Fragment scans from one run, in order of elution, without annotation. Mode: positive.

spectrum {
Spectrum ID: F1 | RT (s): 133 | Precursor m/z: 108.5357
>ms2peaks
92.281: 0.410
96.008: 0.142
97.508: 0.552
98.015: 0.440
98.509: 1.000
100.176: 0.313
105.006: 0.507
}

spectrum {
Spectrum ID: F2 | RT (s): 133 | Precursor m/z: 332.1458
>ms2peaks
137.058: 0.778
149.057: 1.000
150.059: 0.288
160.999: 0.392
167.065: 0.595
167.099: 0.359
169.073: 0.261
195.030: 0.307
196.137: 0.261
220.956: 0.235
232.925: 0.392
265.260: 0.229
271.090: 0.124
295.194: 0.235
311.006: 0.177
315.121: 0.281
316.047: 0.333
}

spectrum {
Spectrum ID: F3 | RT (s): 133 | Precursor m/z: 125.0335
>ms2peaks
90.025: 0.435
125.031: 1.000
}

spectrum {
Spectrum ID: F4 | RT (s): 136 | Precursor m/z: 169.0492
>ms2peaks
93.037: 0.264
109.037: 0.244
125.060: 0.244
126.026: 0.294
139.977: 0.340
141.053: 0.310
151.035: 0.345
151.074: 0.127
151.984: 0.340
155.973: 0.203
169.047: 1.000
}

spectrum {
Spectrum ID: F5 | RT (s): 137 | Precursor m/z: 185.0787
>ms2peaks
125.065: 0.473
143.995: 0.233
153.053: 0.780
155.081: 0.227
161.966: 0.473
162.009: 0.153
166.058: 0.453
169.050: 0.380
185.082: 1.000
}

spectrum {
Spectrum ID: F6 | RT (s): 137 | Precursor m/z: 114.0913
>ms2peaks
113.097: 0.298
114.097: 1.000
}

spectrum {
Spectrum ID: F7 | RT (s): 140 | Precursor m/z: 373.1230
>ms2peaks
95.048: 0.487
187.960: 0.342
216.999: 0.179
239.857: 0.162
257.064: 0.513
354.193: 0.273
371.198: 0.333
373.126: 1.000
}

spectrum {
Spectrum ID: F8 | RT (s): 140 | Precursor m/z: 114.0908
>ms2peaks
103.510: 1.000
}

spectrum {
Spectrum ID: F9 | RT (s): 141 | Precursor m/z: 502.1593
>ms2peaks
113.017: 0.097
171.028: 0.116
181.047: 0.121
185.082: 0.108
236.045: 0.138
253.073: 0.091
281.779: 0.142
291.106: 0.123
317.076: 0.106
334.095: 0.104
338.214: 0.110
370.107: 0.095
383.233: 0.101
398.200: 0.108
400.150: 0.101
471.119: 0.103
497.986: 0.091
502.164: 1.000
}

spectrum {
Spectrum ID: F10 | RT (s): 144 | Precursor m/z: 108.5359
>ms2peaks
97.512: 0.240
98.511: 1.000
99.532: 0.289
}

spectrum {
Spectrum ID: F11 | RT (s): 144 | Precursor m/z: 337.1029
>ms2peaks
121.062: 0.840
130.044: 0.700
173.135: 0.900
203.045: 0.820
258.817: 0.840
261.039: 0.500
276.115: 1.000
291.113: 0.680
319.287: 0.840
335.165: 0.780
}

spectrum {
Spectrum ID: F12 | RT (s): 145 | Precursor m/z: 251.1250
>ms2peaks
99.081: 0.352
133.120: 0.211
139.068: 0.186
167.030: 0.202
176.941: 0.231
181.120: 0.150
183.081: 0.069
206.202: 0.146
214.916: 0.182
215.088: 0.255
215.144: 0.146
227.940: 0.174
228.159: 0.235
235.091: 0.186
235.133: 0.215
241.078: 0.194
251.122: 1.000
}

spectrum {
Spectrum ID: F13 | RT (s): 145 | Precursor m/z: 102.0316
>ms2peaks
85.033: 0.500
88.005: 0.446
88.021: 1.000
97.027: 0.539
}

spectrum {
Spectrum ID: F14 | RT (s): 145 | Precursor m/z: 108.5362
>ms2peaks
96.010: 1.000
97.860: 0.120
98.013: 0.564
100.049: 0.256
}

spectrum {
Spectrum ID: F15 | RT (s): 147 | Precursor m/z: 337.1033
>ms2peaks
171.119: 0.770
216.970: 0.721
235.100: 0.639
301.205: 0.737
311.027: 1.000
312.009: 0.754
319.285: 0.655
}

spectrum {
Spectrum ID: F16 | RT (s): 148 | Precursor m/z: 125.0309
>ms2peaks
97.067: 0.825
125.033: 1.000
}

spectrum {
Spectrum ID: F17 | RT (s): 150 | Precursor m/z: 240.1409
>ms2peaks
85.095: 0.283
97.987: 0.567
105.033: 0.533
107.068: 0.617
164.075: 1.000
181.053: 0.733
205.099: 0.600
205.119: 0.483
216.944: 0.883
216.970: 0.767
222.181: 0.800
223.133: 0.950
}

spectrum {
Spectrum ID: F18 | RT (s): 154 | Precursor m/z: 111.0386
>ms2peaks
74.973: 0.563
87.001: 0.496
90.526: 0.511
98.511: 1.000
99.014: 0.437
99.530: 0.407
108.537: 0.215
}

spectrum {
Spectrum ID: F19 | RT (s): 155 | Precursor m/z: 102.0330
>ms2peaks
79.017: 0.582
88.023: 1.000
97.026: 0.357
}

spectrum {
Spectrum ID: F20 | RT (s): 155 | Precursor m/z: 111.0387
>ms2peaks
82.025: 0.921
88.024: 0.842
93.066: 0.079
97.027: 0.842
97.889: 0.447
98.001: 1.000
98.936: 0.224
99.013: 0.487
104.144: 0.474
108.016: 0.908
}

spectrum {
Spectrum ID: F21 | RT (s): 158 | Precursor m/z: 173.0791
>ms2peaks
85.066: 0.912
85.092: 0.360
117.934: 0.360
127.072: 0.336
128.077: 0.360
131.080: 0.408
152.051: 0.496
155.070: 0.752
156.085: 0.520
171.062: 0.288
173.079: 1.000
}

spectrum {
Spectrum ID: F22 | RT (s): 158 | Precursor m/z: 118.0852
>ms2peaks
116.966: 0.268
117.051: 0.088
118.060: 0.259
118.085: 1.000
}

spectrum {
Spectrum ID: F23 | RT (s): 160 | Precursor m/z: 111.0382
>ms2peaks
87.001: 0.827
88.022: 0.741
93.066: 0.691
96.008: 0.741
97.024: 0.667
99.015: 1.000
100.033: 0.654
}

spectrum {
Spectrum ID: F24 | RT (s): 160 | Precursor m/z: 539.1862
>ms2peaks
126.026: 0.244
131.052: 0.305
181.058: 0.285
223.270: 0.175
254.065: 0.191
278.884: 0.171
284.925: 0.228
426.799: 0.171
443.109: 0.175
455.035: 0.252
473.950: 0.171
477.219: 0.236
479.097: 0.285
498.501: 0.207
499.825: 0.272
519.273: 0.207
525.352: 0.183
539.187: 1.000
}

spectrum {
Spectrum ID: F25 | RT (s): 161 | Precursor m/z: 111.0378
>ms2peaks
87.003: 1.000
91.027: 0.211
96.008: 0.493
98.924: 0.070
99.015: 0.887
106.015: 0.416
}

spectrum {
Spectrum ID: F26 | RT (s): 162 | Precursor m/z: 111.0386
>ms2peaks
79.017: 0.816
96.007: 0.960
97.023: 0.842
99.011: 1.000
99.033: 0.184
100.023: 0.816
100.102: 0.395
109.039: 0.737
111.039: 1.000
}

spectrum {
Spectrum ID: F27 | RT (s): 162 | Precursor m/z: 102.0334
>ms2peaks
88.024: 0.549
88.526: 0.524
90.591: 0.213
97.023: 1.000
97.176: 0.320
99.528: 0.574
99.558: 0.754
}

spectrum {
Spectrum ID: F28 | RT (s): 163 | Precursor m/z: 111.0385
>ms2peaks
88.020: 0.363
91.031: 1.000
96.010: 0.750
97.034: 1.000
105.016: 0.888
}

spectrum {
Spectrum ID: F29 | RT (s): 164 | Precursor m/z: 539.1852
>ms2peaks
127.037: 0.136
165.070: 0.196
167.073: 0.136
175.037: 0.163
207.096: 0.153
211.037: 0.179
216.996: 0.183
247.097: 0.166
269.045: 0.236
295.127: 0.229
307.144: 0.166
320.149: 0.243
367.081: 0.296
420.980: 0.166
476.177: 0.176
496.324: 0.173
498.488: 0.229
539.180: 1.000
}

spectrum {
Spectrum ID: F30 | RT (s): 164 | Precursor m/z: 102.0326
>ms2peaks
79.019: 0.557
88.023: 1.000
100.035: 0.550
}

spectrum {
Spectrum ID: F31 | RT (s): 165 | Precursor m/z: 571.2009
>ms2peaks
97.991: 0.389
145.085: 0.317
177.050: 0.299
181.047: 1.000
203.993: 0.323
231.045: 0.377
284.020: 0.329
309.126: 0.563
329.244: 0.371
335.158: 0.299
337.126: 0.449
343.101: 0.323
397.071: 0.305
430.161: 0.365
459.145: 0.497
490.249: 0.323
569.287: 0.461
571.193: 0.293
}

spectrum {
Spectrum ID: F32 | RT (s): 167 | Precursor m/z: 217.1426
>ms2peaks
158.066: 0.443
182.106: 0.680
183.103: 0.377
193.943: 0.443
217.141: 1.000
}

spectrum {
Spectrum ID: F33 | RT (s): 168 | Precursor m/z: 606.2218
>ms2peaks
153.050: 0.270
241.084: 0.297
250.113: 0.313
309.042: 0.303
317.090: 0.232
338.159: 0.238
367.992: 0.259
383.148: 0.351
388.074: 0.243
403.155: 0.259
413.123: 0.265
413.260: 0.265
421.089: 0.270
480.286: 0.346
534.693: 0.330
551.139: 0.276
604.237: 0.259
606.218: 1.000
}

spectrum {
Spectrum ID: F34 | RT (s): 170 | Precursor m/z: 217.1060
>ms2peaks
83.045: 0.063
89.020: 0.069
89.058: 0.059
111.042: 0.225
113.074: 0.044
127.077: 0.066
129.056: 0.125
155.068: 0.198
156.070: 0.081
160.915: 0.044
173.080: 0.369
174.078: 0.080
175.090: 0.057
196.992: 0.046
199.060: 0.060
199.097: 0.166
215.088: 0.057
217.106: 1.000
}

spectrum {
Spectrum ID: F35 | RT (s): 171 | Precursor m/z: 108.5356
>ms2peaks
98.514: 1.000
}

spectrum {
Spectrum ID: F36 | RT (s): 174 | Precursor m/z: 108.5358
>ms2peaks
86.006: 0.243
90.946: 0.163
97.512: 0.199
98.511: 1.000
104.063: 0.163
}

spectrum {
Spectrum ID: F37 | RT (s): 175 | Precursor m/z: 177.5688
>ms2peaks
93.068: 0.351
97.987: 0.313
111.080: 0.995
128.953: 0.362
131.976: 0.373
142.014: 0.319
142.978: 0.178
146.961: 0.200
157.055: 0.265
159.002: 0.292
159.966: 1.000
161.054: 0.276
166.068: 0.438
166.996: 0.330
168.044: 0.303
}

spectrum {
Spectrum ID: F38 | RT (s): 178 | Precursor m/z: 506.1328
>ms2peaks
100.047: 0.211
158.081: 0.133
162.029: 0.136
177.163: 0.187
191.140: 0.193
209.154: 0.202
210.160: 0.211
213.183: 0.208
293.133: 0.214
298.015: 0.126
323.140: 0.181
345.111: 0.181
365.084: 0.145
379.909: 0.166
434.078: 0.136
467.085: 0.160
488.116: 0.157
506.138: 1.000
}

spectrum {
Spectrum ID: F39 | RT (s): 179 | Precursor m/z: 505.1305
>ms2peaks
133.102: 0.242
153.121: 0.314
161.064: 0.274
191.138: 0.177
209.145: 0.202
288.145: 0.149
303.192: 0.306
311.065: 0.181
318.125: 0.214
365.072: 0.218
371.221: 0.202
430.078: 0.222
430.825: 0.177
435.123: 0.194
502.116: 0.218
502.771: 0.169
503.119: 0.286
505.126: 1.000
}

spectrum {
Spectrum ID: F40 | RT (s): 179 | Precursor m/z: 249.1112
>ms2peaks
95.046: 0.446
131.084: 0.300
178.061: 0.373
178.088: 0.409
181.037: 0.354
185.082: 0.155
187.070: 0.400
233.074: 0.373
233.115: 0.473
249.109: 1.000
}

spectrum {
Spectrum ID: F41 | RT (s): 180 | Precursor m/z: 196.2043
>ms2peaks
88.059: 0.234
109.064: 0.270
114.126: 0.320
133.086: 0.293
155.071: 0.203
176.983: 0.329
190.981: 0.225
196.206: 1.000
}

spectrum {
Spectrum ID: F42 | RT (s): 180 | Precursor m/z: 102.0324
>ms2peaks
79.019: 0.856
84.956: 0.658
87.988: 0.289
88.025: 0.632
97.027: 1.000
}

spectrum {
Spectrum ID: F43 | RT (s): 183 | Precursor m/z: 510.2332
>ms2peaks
155.067: 0.237
156.070: 0.253
181.049: 1.000
182.052: 0.340
193.111: 0.245
205.084: 0.266
207.102: 0.543
212.168: 0.216
268.166: 0.241
295.084: 0.212
305.140: 0.315
307.092: 0.286
309.371: 0.266
345.111: 0.220
357.019: 0.208
411.125: 0.203
439.175: 0.199
508.251: 0.212
}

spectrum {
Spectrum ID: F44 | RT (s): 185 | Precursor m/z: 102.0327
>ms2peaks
88.023: 1.000
97.029: 0.528
99.529: 0.648
}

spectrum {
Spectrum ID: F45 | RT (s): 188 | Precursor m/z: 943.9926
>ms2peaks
129.055: 0.166
165.065: 0.219
303.029: 0.219
325.012: 0.156
343.138: 0.159
498.901: 0.179
545.940: 0.136
578.136: 0.183
604.207: 0.159
641.025: 0.183
644.887: 0.183
669.079: 0.140
769.213: 0.143
796.922: 0.136
812.407: 0.169
855.769: 0.143
882.984: 0.153
943.991: 1.000
}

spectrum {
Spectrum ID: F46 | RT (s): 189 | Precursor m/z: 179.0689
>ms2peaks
96.937: 0.282
97.966: 0.220
115.963: 0.153
118.044: 0.206
131.971: 0.163
133.070: 0.206
147.043: 0.325
159.040: 0.263
159.155: 0.091
159.961: 0.187
161.061: 0.249
161.969: 0.378
162.002: 0.206
163.135: 0.201
164.047: 0.354
179.068: 1.000
}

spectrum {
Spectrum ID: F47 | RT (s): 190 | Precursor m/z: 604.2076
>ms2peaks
104.104: 0.244
181.047: 0.249
185.039: 0.258
224.016: 0.249
250.119: 0.308
271.041: 0.267
281.209: 0.222
305.126: 0.244
306.173: 0.258
322.123: 0.235
331.141: 0.262
359.085: 0.267
440.163: 0.294
441.147: 0.276
474.136: 0.244
550.259: 0.213
561.113: 0.254
604.211: 1.000
}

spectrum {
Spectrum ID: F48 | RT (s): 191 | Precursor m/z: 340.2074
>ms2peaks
123.040: 0.371
134.067: 0.600
164.101: 0.971
177.113: 0.528
178.895: 0.871
187.138: 1.000
202.106: 0.429
218.969: 0.429
246.157: 0.786
271.225: 0.728
278.220: 0.915
281.182: 0.757
287.060: 0.671
287.110: 0.557
295.997: 0.757
305.172: 0.728
306.145: 0.743
323.101: 0.614
}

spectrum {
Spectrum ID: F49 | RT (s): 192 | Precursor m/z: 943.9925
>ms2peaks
171.077: 0.224
295.030: 0.201
326.986: 0.205
355.076: 0.280
369.125: 0.244
401.161: 0.209
422.019: 0.264
439.163: 0.260
447.089: 0.240
487.005: 0.189
529.044: 0.209
618.249: 0.201
633.287: 0.287
643.978: 0.248
649.975: 0.205
834.558: 0.232
940.342: 0.224
943.994: 1.000
}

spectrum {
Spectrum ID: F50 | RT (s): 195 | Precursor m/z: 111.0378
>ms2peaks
96.011: 1.000
98.968: 0.205
99.005: 0.614
109.037: 0.747
}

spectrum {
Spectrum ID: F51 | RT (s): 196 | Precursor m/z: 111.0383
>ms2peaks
88.018: 0.831
99.014: 1.000
}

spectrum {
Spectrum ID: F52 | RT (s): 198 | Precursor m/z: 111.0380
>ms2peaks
87.003: 0.415
88.021: 1.000
97.028: 0.571
106.040: 0.503
108.012: 0.442
}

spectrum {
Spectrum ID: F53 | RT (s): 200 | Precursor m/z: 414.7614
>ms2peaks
89.059: 0.734
102.069: 0.679
133.089: 0.697
138.027: 0.422
155.101: 0.449
165.124: 0.422
177.117: 0.936
188.113: 0.642
199.127: 0.569
229.076: 0.495
232.125: 0.532
243.149: 0.615
251.139: 0.431
256.163: 0.422
267.970: 0.560
395.159: 0.596
406.248: 1.000
413.232: 0.495
}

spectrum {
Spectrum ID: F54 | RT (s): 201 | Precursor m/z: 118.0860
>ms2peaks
112.977: 0.214
118.086: 1.000
}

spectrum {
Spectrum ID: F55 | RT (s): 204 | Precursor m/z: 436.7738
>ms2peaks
89.058: 0.932
107.053: 0.452
123.080: 0.404
157.015: 0.377
167.068: 1.000
181.048: 0.411
181.074: 0.397
185.058: 0.418
199.127: 0.418
211.101: 0.527
217.084: 0.438
221.141: 0.411
233.083: 0.493
239.165: 0.384
249.109: 0.692
250.116: 0.726
393.154: 0.452
406.250: 0.562
}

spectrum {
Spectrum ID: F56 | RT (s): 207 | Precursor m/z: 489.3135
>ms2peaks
89.058: 1.000
133.085: 0.709
177.111: 0.349
178.114: 0.239
199.123: 0.228
243.157: 0.181
261.128: 0.192
265.164: 0.316
276.158: 0.209
284.194: 0.220
349.174: 0.220
397.246: 0.203
472.283: 0.396
480.802: 0.379
481.809: 0.459
482.313: 0.223
483.279: 0.363
489.315: 0.181
}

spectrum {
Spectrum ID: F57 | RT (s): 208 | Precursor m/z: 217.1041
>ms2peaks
135.074: 0.444
154.999: 0.120
179.002: 0.380
181.120: 0.472
217.108: 1.000
}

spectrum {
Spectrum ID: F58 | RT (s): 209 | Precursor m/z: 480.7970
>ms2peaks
89.059: 1.000
121.070: 0.404
124.076: 0.415
133.087: 0.409
169.117: 0.368
176.101: 0.339
177.113: 0.322
178.117: 0.409
221.134: 0.450
225.079: 0.357
230.136: 0.421
265.166: 0.380
320.167: 0.363
345.233: 0.363
377.047: 0.345
401.077: 0.357
472.778: 0.380
473.301: 0.421
}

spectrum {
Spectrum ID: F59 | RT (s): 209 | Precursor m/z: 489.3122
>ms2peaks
89.055: 0.839
102.067: 0.652
115.072: 0.589
133.084: 1.000
177.110: 0.491
199.116: 0.509
221.136: 0.607
268.912: 0.500
270.194: 0.607
291.045: 0.509
349.108: 0.536
442.435: 0.589
455.701: 0.554
480.811: 0.768
481.298: 0.929
481.820: 0.643
482.300: 0.562
487.285: 0.500
}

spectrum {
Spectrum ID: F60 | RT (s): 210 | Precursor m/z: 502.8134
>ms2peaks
80.058: 0.493
89.060: 0.743
133.088: 1.000
164.149: 0.648
176.098: 0.412
177.107: 0.439
177.142: 0.487
199.128: 0.986
221.148: 0.412
222.145: 0.507
239.137: 0.453
265.169: 0.446
287.174: 0.500
296.188: 0.487
298.176: 0.426
331.209: 0.514
449.429: 0.487
494.797: 0.419
}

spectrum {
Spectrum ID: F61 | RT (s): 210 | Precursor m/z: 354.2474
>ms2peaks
89.061: 0.154
103.075: 0.321
129.092: 0.154
147.100: 0.179
173.113: 0.176
177.113: 0.134
184.072: 0.235
191.124: 0.134
212.127: 0.179
214.133: 0.126
215.027: 0.140
251.145: 0.137
293.199: 0.129
333.148: 0.142
337.226: 0.293
339.052: 0.140
352.164: 0.154
354.246: 1.000
}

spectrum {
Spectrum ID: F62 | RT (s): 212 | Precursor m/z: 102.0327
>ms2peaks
79.017: 0.428
88.023: 1.000
88.038: 0.384
88.874: 0.226
91.027: 0.542
97.012: 0.068
97.026: 0.496
100.031: 0.391
}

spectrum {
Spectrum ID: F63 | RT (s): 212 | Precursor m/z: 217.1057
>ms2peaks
117.070: 0.338
155.076: 0.367
156.985: 0.187
164.050: 0.432
176.014: 0.496
204.072: 0.432
217.104: 1.000
}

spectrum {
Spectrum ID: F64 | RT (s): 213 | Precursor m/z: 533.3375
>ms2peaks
88.049: 0.203
89.060: 0.397
133.087: 1.000
134.094: 0.197
177.110: 0.536
188.103: 0.219
188.111: 0.281
199.127: 0.242
221.137: 0.433
232.135: 0.189
243.146: 0.275
283.179: 0.192
309.199: 0.200
524.823: 0.931
525.326: 0.355
525.818: 0.283
527.308: 0.422
533.332: 0.494
}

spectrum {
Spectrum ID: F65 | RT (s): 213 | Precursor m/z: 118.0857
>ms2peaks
106.033: 0.180
118.085: 1.000
}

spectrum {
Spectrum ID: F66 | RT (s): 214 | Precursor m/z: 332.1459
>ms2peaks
105.033: 0.307
119.088: 0.288
149.060: 1.000
151.074: 0.319
161.059: 0.288
167.074: 0.319
181.080: 0.282
186.991: 0.221
193.069: 0.466
198.191: 0.245
199.073: 0.288
204.137: 0.313
239.076: 0.276
240.104: 0.239
285.079: 0.215
297.144: 0.325
303.178: 0.264
315.128: 0.227
}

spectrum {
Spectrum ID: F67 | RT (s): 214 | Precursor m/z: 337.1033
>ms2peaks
80.949: 0.597
97.993: 0.719
107.041: 0.360
144.011: 0.324
163.028: 0.430
175.110: 0.377
175.134: 0.412
183.132: 0.518
190.092: 0.553
232.922: 0.193
241.121: 0.219
257.967: 0.447
301.160: 0.491
319.217: 0.386
335.183: 0.518
337.100: 1.000
}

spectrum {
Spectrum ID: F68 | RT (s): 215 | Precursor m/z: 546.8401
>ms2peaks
89.060: 0.786
102.069: 0.516
117.954: 0.460
125.921: 0.468
131.070: 0.437
133.086: 1.000
221.136: 0.444
243.150: 0.532
254.137: 0.476
265.164: 0.428
271.221: 0.563
283.186: 0.492
371.123: 0.500
401.133: 0.452
492.143: 0.428
538.337: 0.452
545.156: 0.587
546.839: 0.833
}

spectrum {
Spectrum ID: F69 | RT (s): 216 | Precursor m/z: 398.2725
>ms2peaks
100.110: 0.123
103.076: 0.110
104.106: 0.125
124.083: 0.167
133.085: 0.118
147.101: 0.120
173.118: 0.169
175.195: 0.110
183.094: 0.106
252.988: 0.112
267.151: 0.123
321.049: 0.118
321.876: 0.154
369.687: 0.106
377.866: 0.116
381.246: 0.140
382.260: 0.154
398.277: 1.000
}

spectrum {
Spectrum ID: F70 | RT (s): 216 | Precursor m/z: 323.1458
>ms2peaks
129.053: 0.243
191.105: 0.150
215.109: 0.196
219.131: 0.280
282.932: 0.182
300.949: 0.182
307.195: 0.234
320.195: 0.047
323.145: 1.000
}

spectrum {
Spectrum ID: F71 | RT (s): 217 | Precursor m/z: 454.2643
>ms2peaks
111.043: 0.400
137.062: 0.533
140.064: 0.392
155.070: 1.000
173.078: 0.800
194.134: 0.417
209.138: 0.492
217.108: 0.700
243.089: 0.442
261.130: 0.858
263.153: 0.475
305.156: 0.967
309.098: 0.400
314.113: 0.442
330.182: 0.425
351.202: 0.383
399.189: 0.417
437.232: 0.858
}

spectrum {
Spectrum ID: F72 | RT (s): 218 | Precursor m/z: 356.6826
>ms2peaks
86.002: 0.300
104.106: 0.518
133.099: 0.559
144.100: 0.335
162.024: 0.335
184.070: 0.625
208.105: 0.345
209.104: 0.289
223.888: 0.431
228.084: 0.305
254.182: 0.360
262.106: 0.320
271.084: 0.284
300.140: 1.000
305.168: 0.970
338.097: 0.325
347.679: 0.376
348.191: 0.294
}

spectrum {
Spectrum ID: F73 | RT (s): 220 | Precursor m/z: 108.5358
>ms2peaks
87.004: 0.258
88.518: 0.091
97.516: 0.222
98.511: 1.000
}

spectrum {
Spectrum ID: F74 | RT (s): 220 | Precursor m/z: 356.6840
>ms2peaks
103.072: 0.740
103.982: 0.818
104.106: 1.000
140.969: 0.610
153.055: 0.714
175.142: 0.688
199.088: 0.649
265.186: 0.818
267.157: 0.779
273.035: 0.740
278.114: 0.636
290.130: 0.753
300.136: 0.805
301.150: 0.818
303.164: 0.662
338.097: 0.636
339.217: 0.624
356.680: 0.805
}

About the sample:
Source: Homo sapiens
Acquired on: maXis
Study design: Skin swabs from healthy volunteers were collected weekly over 9 weeks while beauty product use was stopped, then a set of common products was applied, then normal routines resumed. The study asks how personal care products change skin chemistry and how long their ingredients persist.
This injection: material: skin swab, Armpit; time: week 8.5; clinical group: healthy; treatment: personal products resumed; method: C18 positive ESI, maXis Q-TOF
Project: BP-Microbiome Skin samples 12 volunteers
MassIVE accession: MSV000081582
